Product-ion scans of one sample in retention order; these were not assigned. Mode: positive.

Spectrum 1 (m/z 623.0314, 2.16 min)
289.943 7
290.926 4
311.947 4
329.959 4
331.954 13
351.958 8
353.955 5
373.964 4
393.970 21
395.965 4
413.976 15
415.972 11
455.987 22
457.980 6
475.994 20
477.988 38
478.988 4
540.005 100
541.009 10
558.016 34
559.022 4
623.032 95

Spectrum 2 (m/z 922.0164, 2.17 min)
239.170 2
243.925 3
301.134 4
491.828 3
621.996 3
622.040 6
644.008 3
677.998 4
755.890 3
757.967 3
789.979 4
922.013 100

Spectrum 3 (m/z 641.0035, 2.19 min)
248.909 5
287.939 6
312.973 6
349.008 5
352.708 5
455.979 6
472.912 5
538.013 6
540.006 8
582.017 9
601.909 5
602.024 100
602.937 8
603.025 17
604.031 5

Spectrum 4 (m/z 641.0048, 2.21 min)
169.961 6
456.008 5
518.000 5
520.004 5
527.882 4
558.131 4
582.008 6
602.021 100
603.018 9
604.033 6
619.972 6

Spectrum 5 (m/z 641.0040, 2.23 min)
280.978 6
391.919 4
435.985 5
447.069 5
539.995 5
582.015 5
601.717 4
602.024 100
603.039 11
605.061 6
622.044 6
623.030 4
641.009 6

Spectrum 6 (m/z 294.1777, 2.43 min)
111.084 5
166.975 5
177.087 4
189.102 5
193.132 4
215.027 4
235.098 4
235.142 100
236.146 12
256.043 4
267.026 6
271.092 5
294.179 11

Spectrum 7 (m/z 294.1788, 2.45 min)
120.082 4
179.115 4
190.121 5
201.016 4
209.088 3
209.128 3
219.173 3
235.096 7
235.141 100
236.144 13
237.147 5
280.192 4
294.176 22

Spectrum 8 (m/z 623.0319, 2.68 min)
269.935 5
287.947 4
289.942 7
290.925 5
329.956 4
331.953 12
333.950 5
351.959 9
353.955 5
393.970 23
413.978 13
415.972 15
455.986 18
457.981 8
475.993 19
477.989 40
478.986 5
540.006 100
541.009 13
558.014 35
559.021 4
623.032 87

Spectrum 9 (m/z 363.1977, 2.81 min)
121.085 10
129.071 8
133.061 6
154.086 7
167.125 6
189.039 6
190.078 6
203.058 6
203.123 6
273.982 6
282.077 5
323.160 5
355.085 9
359.248 7
361.219 6
363.201 100

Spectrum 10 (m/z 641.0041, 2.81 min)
218.994 6
228.034 7
256.164 6
279.093 7
321.925 6
352.164 5
364.184 9
371.977 6
419.087 6
455.977 6
456.984 6
460.349 7
477.997 7
538.013 5
539.985 7
562.012 11
582.026 17
583.033 7
601.943 5
602.022 100
603.028 18
641.001 12

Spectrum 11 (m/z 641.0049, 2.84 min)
131.027 8
136.012 8
230.111 7
249.047 9
250.932 6
371.962 6
391.942 5
445.944 5
455.980 5
471.052 5
498.166 7
517.979 8
526.183 7
540.223 5
581.837 5
587.043 6
602.021 100
603.026 12
622.018 6
637.968 5

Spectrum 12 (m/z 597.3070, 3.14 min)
115.086 37
132.099 12
136.077 20
143.118 12
181.102 16
187.141 16
226.119 100
227.119 12
231.097 13
233.154 27
244.130 17
298.179 13
309.150 21
327.169 23
343.198 13
376.148 16
407.187 18
440.250 12
441.241 15
458.264 49
459.269 20
508.241 12

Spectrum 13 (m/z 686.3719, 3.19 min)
115.087 17
132.101 7
183.114 8
198.126 29
199.110 8
201.124 19
226.122 100
227.118 10
229.114 23
233.148 14
325.182 15
327.166 32
343.202 19
344.200 8
361.205 9
409.205 14
440.262 14
441.234 34
458.260 83
459.264 31
622.032 11
686.374 21

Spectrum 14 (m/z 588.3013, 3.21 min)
115.087 37
169.133 8
181.099 9
187.144 23
198.123 22
201.122 11
203.103 6
208.108 8
213.090 7
226.119 100
227.119 15
229.118 10
231.099 12
244.128 14
309.156 6
327.166 14
343.199 7
350.205 5
558.285 8
575.324 5
579.797 8
588.301 9

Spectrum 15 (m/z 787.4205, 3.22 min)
115.086 8
198.124 16
226.117 67
227.122 6
231.098 42
232.099 8
309.156 11
325.193 6
327.166 17
330.162 9
343.196 6
361.203 8
409.208 5
427.218 8
440.256 12
441.238 20
458.263 100
459.267 18
460.265 7
555.280 6
620.300 5
787.423 49

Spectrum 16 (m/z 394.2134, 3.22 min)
115.070 10
132.101 14
185.091 30
198.122 17
202.123 15
203.103 90
212.104 15
213.087 35
226.117 52
231.097 100
232.105 25
233.147 18
282.141 12
283.140 10
309.155 14
310.145 14
325.176 11
327.164 21
330.165 12
343.199 21
391.231 14
392.234 19

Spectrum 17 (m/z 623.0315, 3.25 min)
125.992 4
269.937 4
289.944 7
329.955 5
331.953 15
333.952 7
351.961 8
352.946 5
353.956 5
373.965 6
393.972 22
413.976 16
415.973 17
455.987 23
457.982 7
475.994 26
477.988 39
478.991 5
540.005 100
541.009 14
558.017 36
623.032 85

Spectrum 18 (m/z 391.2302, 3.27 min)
95.089 3
109.104 4
113.067 3
125.064 4
143.118 62
144.125 4
146.058 9
147.064 5
156.047 3
158.060 21
159.062 6
167.942 3
173.069 9
174.057 21
175.087 3
176.092 4
187.087 4
200.105 3
202.051 23
219.072 4
353.102 3
391.227 100

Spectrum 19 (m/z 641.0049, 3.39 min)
181.084 6
186.058 9
208.056 9
214.126 7
226.120 13
243.143 12
247.111 7
308.943 7
310.120 6
311.137 6
312.108 8
316.117 8
326.191 6
376.174 7
441.225 7
446.142 7
539.999 9
546.235 7
582.012 11
602.028 100
603.015 14
623.032 6

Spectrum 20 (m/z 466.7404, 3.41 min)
102.055 10
115.089 18
136.076 20
169.139 9
183.111 13
185.092 11
187.145 30
192.102 12
198.121 33
201.123 17
213.089 11
226.119 100
231.097 22
237.126 12
247.110 11
249.160 14
265.124 9
309.151 16
327.168 26
350.202 14
376.163 9
461.237 10

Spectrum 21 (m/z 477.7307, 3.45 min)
130.053 48
136.076 27
146.113 24
152.073 21
172.102 21
198.118 34
201.124 28
212.102 21
213.090 30
214.090 21
226.119 100
245.033 25
250.105 23
250.140 23
265.036 24
290.174 25
301.189 29
317.165 24
327.107 30
377.165 23
411.182 22
463.221 23

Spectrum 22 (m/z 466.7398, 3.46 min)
102.057 22
115.086 27
136.075 30
142.121 16
183.110 17
187.144 34
197.130 16
198.119 25
203.100 18
226.117 100
231.095 37
237.121 17
247.107 17
249.159 18
265.117 26
309.161 17
327.173 23
330.160 16
350.200 22
376.153 23
394.165 16
461.255 20

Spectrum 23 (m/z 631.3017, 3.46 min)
115.089 28
116.091 9
140.070 9
183.119 8
187.144 13
198.124 21
199.134 9
201.121 8
203.103 8
226.118 100
227.124 7
231.094 11
232.102 9
268.125 10
286.138 8
309.162 8
310.139 10
312.124 7
327.162 12
328.162 7
330.121 11
383.184 8

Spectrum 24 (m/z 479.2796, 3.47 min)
125.095 5
136.062 5
146.057 19
158.056 6
158.101 5
173.067 6
180.075 6
183.144 5
184.000 5
187.147 5
193.106 5
226.118 8
227.095 6
230.072 6
242.104 5
252.094 7
263.084 5
280.159 9
340.162 5
394.984 5
477.265 9
479.283 100

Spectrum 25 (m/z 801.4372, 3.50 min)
197.124 10
198.127 17
203.100 18
226.118 100
231.099 19
243.142 11
245.111 21
247.167 19
309.157 14
327.165 34
340.182 19
344.183 14
409.208 11
441.234 13
454.265 10
455.246 22
458.262 43
472.208 11
472.273 60
473.269 10
555.269 13
801.437 54

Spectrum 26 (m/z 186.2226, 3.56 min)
114.965 3
116.976 4
125.999 3
128.144 9
130.158 26
131.161 4
146.091 3
148.046 3
161.014 3
186.224 100

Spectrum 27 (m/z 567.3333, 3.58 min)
112.079 4
139.093 4
140.065 4
141.068 3
160.079 3
179.086 5
213.983 5
224.160 4
226.115 5
240.104 3
295.138 3
364.190 3
389.066 3
392.234 3
418.221 3
424.123 4
426.181 4
431.112 3
511.183 3
565.244 4
565.326 12
567.335 100

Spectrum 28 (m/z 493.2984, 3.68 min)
130.052 4
138.985 5
141.060 5
159.046 7
179.095 5
197.143 5
198.120 4
203.081 5
217.985 4
226.122 5
235.134 5
238.091 5
249.138 5
254.117 7
291.320 4
337.006 4
364.141 5
393.660 5
416.174 5
419.663 5
491.289 15
493.298 100

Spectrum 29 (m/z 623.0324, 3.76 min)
269.936 4
287.947 5
289.944 6
290.927 4
329.959 4
331.953 12
351.957 8
353.955 5
373.963 4
393.969 22
413.977 14
415.972 13
455.987 21
457.984 6
475.992 22
477.989 38
478.985 4
540.005 100
541.010 11
558.018 34
559.020 4
623.032 94

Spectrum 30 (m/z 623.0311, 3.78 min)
269.938 4
289.943 6
290.929 4
291.938 4
311.946 4
329.958 5
331.953 12
351.960 7
353.955 6
393.970 23
395.965 4
413.977 14
415.974 13
455.987 18
457.983 7
475.993 23
477.989 40
540.005 100
541.008 15
558.018 29
559.022 4
623.031 96

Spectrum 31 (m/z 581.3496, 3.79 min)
115.090 5
136.068 6
177.056 6
203.180 6
213.083 5
215.089 6
228.099 5
229.082 6
265.192 6
309.155 6
318.145 7
331.102 6
343.123 6
364.306 5
366.134 6
373.247 6
385.122 6
496.674 5
558.019 11
579.198 7
579.340 21
581.347 100

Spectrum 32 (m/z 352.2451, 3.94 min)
109.065 6
138.001 6
141.105 10
149.059 6
151.095 6
162.089 7
177.126 7
193.134 5
195.116 7
209.986 8
217.167 6
226.977 6
234.185 6
252.986 6
264.224 6
268.096 6
268.848 5
336.934 8
350.229 36
352.246 100

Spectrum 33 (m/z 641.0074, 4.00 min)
115.055 7
116.076 8
167.085 7
175.098 9
198.126 8
222.075 8
226.118 18
243.148 7
260.977 7
299.143 6
307.118 7
309.154 10
345.142 8
352.245 14
540.013 8
546.347 7
570.815 7
582.012 8
602.025 46
603.017 10
639.285 9
639.393 100

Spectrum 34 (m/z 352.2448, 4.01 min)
107.087 5
123.033 3
137.094 4
141.134 3
147.004 4
159.118 3
161.101 3
163.110 5
192.134 4
194.148 4
199.100 3
205.111 3
206.026 3
240.129 3
275.166 3
286.026 4
288.125 4
289.236 3
301.230 4
333.255 3
350.227 29
352.244 100

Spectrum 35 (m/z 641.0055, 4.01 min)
115.090 7
129.102 8
170.020 7
213.086 7
229.137 8
267.136 7
309.214 10
314.169 7
328.957 7
352.245 11
396.989 7
405.080 8
435.985 7
474.260 6
517.997 11
581.355 6
589.222 7
602.026 44
603.019 22
622.017 8
638.368 9
639.393 100

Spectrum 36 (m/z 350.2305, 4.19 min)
101.062 7
109.055 4
109.101 6
152.063 5
160.088 5
161.128 5
173.138 5
189.062 5
193.087 6
234.190 5
236.214 5
246.114 5
247.934 8
250.142 6
259.012 5
271.927 4
277.212 5
289.270 6
313.099 5
327.035 6
348.212 7
350.232 100

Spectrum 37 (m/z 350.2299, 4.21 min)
111.117 6
118.983 6
125.073 7
135.107 8
175.114 8
181.093 7
181.120 8
194.116 10
208.094 7
213.118 7
248.094 8
251.144 8
266.151 7
270.224 7
270.916 8
273.072 11
306.209 7
318.257 8
319.215 7
320.266 6
348.217 10
350.231 100

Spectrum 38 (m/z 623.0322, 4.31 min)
269.936 4
287.947 5
289.941 6
290.928 5
331.952 12
333.948 5
351.962 8
353.955 5
373.964 5
393.970 21
395.965 5
413.977 14
415.973 14
455.987 18
457.982 7
475.992 23
477.989 38
478.982 4
540.006 100
541.008 11
558.017 32
623.032 88

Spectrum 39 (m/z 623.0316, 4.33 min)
274.934 4
289.942 7
331.952 15
333.949 4
351.959 7
353.952 5
373.964 6
393.969 22
395.964 4
413.975 15
415.972 15
416.962 4
455.987 21
457.981 9
475.994 24
477.989 41
478.991 5
540.006 100
541.010 14
558.018 31
559.018 4
623.032 97

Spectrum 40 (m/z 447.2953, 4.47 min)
152.055 2
209.129 4
218.127 2
220.144 2
221.127 4
292.204 4
293.184 4
294.196 2
302.187 6
303.219 6
304.202 20
305.203 4
345.217 2
346.225 2
359.256 2
376.258 100
377.259 17
378.263 3
388.258 78
389.261 18
390.262 2
394.271 4

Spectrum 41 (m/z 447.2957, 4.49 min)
152.058 3
156.150 3
208.144 5
213.033 3
218.131 4
220.152 6
221.129 5
231.115 3
292.202 8
293.180 7
302.185 17
303.198 5
304.207 31
325.145 4
342.186 5
376.259 100
377.257 12
388.203 5
388.258 89
389.269 14
391.205 4
394.265 8

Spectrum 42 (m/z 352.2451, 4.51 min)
109.106 6
121.104 6
124.087 6
156.001 6
165.089 6
179.102 6
193.151 7
196.081 8
199.038 6
203.079 5
206.986 6
212.916 5
237.190 6
303.242 14
305.235 5
305.260 7
309.943 5
313.167 5
314.273 5
336.191 5
350.223 11
352.246 100

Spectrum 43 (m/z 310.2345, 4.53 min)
95.086 12
104.064 4
107.051 7
107.086 7
109.102 7
121.103 5
123.119 5
131.087 5
133.100 8
135.045 5
136.133 5
140.110 8
151.096 4
152.074 4
156.136 4
177.103 4
189.164 4
207.136 6
245.227 4
258.197 5
275.204 7
310.233 100

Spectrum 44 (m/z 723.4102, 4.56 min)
101.074 11
115.087 38
116.074 11
187.144 13
198.126 22
226.120 100
231.092 19
238.218 21
241.118 12
310.143 11
327.169 14
340.245 11
354.267 38
364.249 13
368.237 13
382.252 50
383.259 15
385.217 12
559.303 12
575.311 22
714.414 13
714.911 12

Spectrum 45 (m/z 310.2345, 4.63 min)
109.066 4
109.105 4
123.123 5
126.091 6
128.074 7
139.110 5
147.121 4
161.096 7
162.093 4
166.140 4
173.121 11
177.160 4
181.123 5
197.074 4
201.123 6
207.136 4
210.032 4
220.866 4
228.083 4
265.168 6
302.164 9
310.232 100

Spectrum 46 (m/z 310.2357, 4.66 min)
95.085 2
102.092 4
106.089 5
108.099 2
119.087 6
121.101 2
131.084 2
175.109 3
180.102 4
183.169 2
213.067 3
228.103 2
232.215 2
254.250 14
272.258 100
273.260 18
274.260 2
275.204 3
277.215 3
302.163 3
308.220 6
310.232 4

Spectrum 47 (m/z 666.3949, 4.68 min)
102.057 16
115.088 29
133.085 11
198.123 17
226.087 10
226.117 75
227.117 10
231.097 22
240.233 12
243.146 100
244.131 20
324.253 9
334.229 13
336.251 9
344.195 12
350.230 11
352.241 23
354.259 17
370.247 9
380.240 9
507.255 9
622.021 22

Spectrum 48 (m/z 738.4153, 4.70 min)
102.057 15
115.088 22
116.073 13
132.101 14
187.145 15
198.124 22
224.107 22
226.118 100
231.093 14
233.152 22
244.132 12
247.174 11
309.155 16
327.165 26
343.195 11
370.254 11
428.253 13
440.243 15
441.240 11
458.261 63
472.273 18
607.302 23

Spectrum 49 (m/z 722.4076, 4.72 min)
102.058 14
115.087 26
169.138 9
187.146 12
198.125 34
213.084 9
226.120 100
227.121 11
231.096 22
233.154 8
254.210 12
269.211 9
309.157 12
327.169 16
364.245 10
366.233 10
370.250 13
382.249 8
398.261 10
440.252 10
458.262 15
482.312 11

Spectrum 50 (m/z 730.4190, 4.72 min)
102.055 25
115.089 70
169.136 16
187.144 28
198.122 38
226.117 100
227.124 17
231.097 31
244.125 16
266.248 16
309.154 23
310.148 14
327.165 22
330.164 20
368.280 35
369.280 15
396.274 58
458.261 15
523.781 15
575.322 15
607.308 20
721.913 12

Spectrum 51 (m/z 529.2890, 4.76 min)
101.071 14
115.088 15
136.076 100
147.098 11
157.059 11
181.097 20
184.070 11
198.222 80
199.230 14
209.061 13
209.087 11
212.101 21
233.091 26
243.108 13
250.117 13
261.087 13
278.111 19
285.250 11
299.138 28
392.150 16
409.178 12
423.294 13

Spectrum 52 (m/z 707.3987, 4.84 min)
115.086 38
136.076 9
169.134 10
187.144 17
198.126 33
226.117 100
227.119 17
231.096 19
239.199 11
240.230 10
244.126 9
309.163 12
312.159 13
324.249 9
327.166 13
328.170 9
336.246 15
340.249 13
352.244 19
368.241 28
370.253 16
461.233 9

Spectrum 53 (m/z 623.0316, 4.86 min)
287.949 4
289.941 9
290.928 4
331.951 12
333.950 4
351.960 8
353.955 7
373.964 4
393.970 23
395.967 5
413.976 17
415.972 16
416.957 4
455.988 19
457.983 7
475.994 21
477.988 38
478.986 5
540.006 99
541.009 13
558.016 35
623.033 100

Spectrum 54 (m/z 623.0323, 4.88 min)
274.276 4
287.951 5
289.942 8
290.928 4
291.938 4
331.952 14
351.960 8
353.954 6
373.965 4
393.971 20
395.967 4
413.977 13
415.973 13
455.986 21
457.982 6
475.993 23
477.989 38
478.987 5
540.006 93
541.012 12
558.017 32
623.033 100

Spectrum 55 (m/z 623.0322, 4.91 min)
287.947 4
289.942 8
291.938 4
311.944 4
331.952 9
333.950 5
351.959 12
353.956 5
373.962 4
393.970 22
395.963 5
413.979 13
415.971 14
455.988 19
457.983 7
475.993 24
477.988 37
478.983 4
540.006 100
541.008 9
558.018 36
623.033 89

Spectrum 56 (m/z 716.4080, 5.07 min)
102.057 11
115.087 45
169.135 10
187.144 13
198.122 21
226.118 100
227.118 16
231.098 14
233.148 30
240.234 14
327.166 19
342.263 14
343.196 13
361.206 10
370.258 35
440.246 11
441.238 17
456.244 28
458.260 90
459.265 18
607.309 29
608.313 11

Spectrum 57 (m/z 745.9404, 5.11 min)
115.087 19
132.103 7
198.124 7
215.140 9
226.119 36
233.149 32
268.263 8
310.137 7
327.165 10
398.290 16
423.226 6
440.250 6
441.234 100
442.237 26
458.260 67
459.263 18
470.258 12
493.226 6
512.366 11
589.295 7
607.309 37
608.310 10

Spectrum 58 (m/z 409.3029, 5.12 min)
99.069 2
109.098 4
120.066 4
159.114 2
163.073 2
172.128 2
173.097 2
182.153 2
192.100 2
221.049 2
233.065 2
245.184 2
301.056 2
317.202 2
338.266 16
339.274 2
348.263 2
350.205 2
350.268 6
407.285 2
407.350 2
409.302 100

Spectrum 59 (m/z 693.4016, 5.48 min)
102.057 18
115.088 69
173.126 7
187.145 5
198.124 17
201.124 5
226.118 100
227.116 12
229.118 5
231.097 15
243.145 13
244.132 6
296.155 6
309.155 8
326.268 5
327.163 12
354.266 23
355.273 7
398.291 6
458.262 5
468.343 6
544.269 9

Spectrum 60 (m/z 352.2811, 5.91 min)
95.045 2
105.052 2
108.093 2
109.103 2
112.941 2
121.033 2
121.070 2
133.086 2
137.120 3
143.087 2
145.100 2
159.011 2
163.056 2
170.114 2
179.146 2
195.116 2
198.057 2
241.185 2
318.229 2
320.261 2
350.265 100
352.279 84

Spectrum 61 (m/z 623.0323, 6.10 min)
269.937 6
287.948 5
289.943 9
291.939 7
331.954 13
333.951 5
351.959 9
353.955 5
393.971 26
395.963 5
413.974 16
415.971 14
455.987 23
457.982 7
475.993 26
477.989 46
478.992 5
540.005 95
541.011 10
558.017 39
559.019 4
623.032 100

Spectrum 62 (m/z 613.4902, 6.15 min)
102.050 3
109.110 2
132.102 2
151.075 2
157.128 3
213.085 2
221.140 2
226.118 5
249.245 2
254.227 2
265.246 2
272.251 2
279.168 3
286.127 2
316.215 2
318.238 100
319.242 11
320.256 10
321.258 3
352.265 2
357.290 2
394.263 2

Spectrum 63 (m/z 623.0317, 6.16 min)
125.994 4
269.936 4
289.943 7
290.930 6
291.937 4
329.960 5
331.951 10
351.960 8
393.968 22
395.964 4
413.976 15
415.972 15
455.987 18
457.986 7
475.993 19
477.989 40
478.988 5
540.007 99
541.007 9
558.016 29
623.033 100

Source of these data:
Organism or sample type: Bacillus subtilis
Acquired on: maXis
This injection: strain: EA-CB0015; material: fengycin; run type: standard
Study: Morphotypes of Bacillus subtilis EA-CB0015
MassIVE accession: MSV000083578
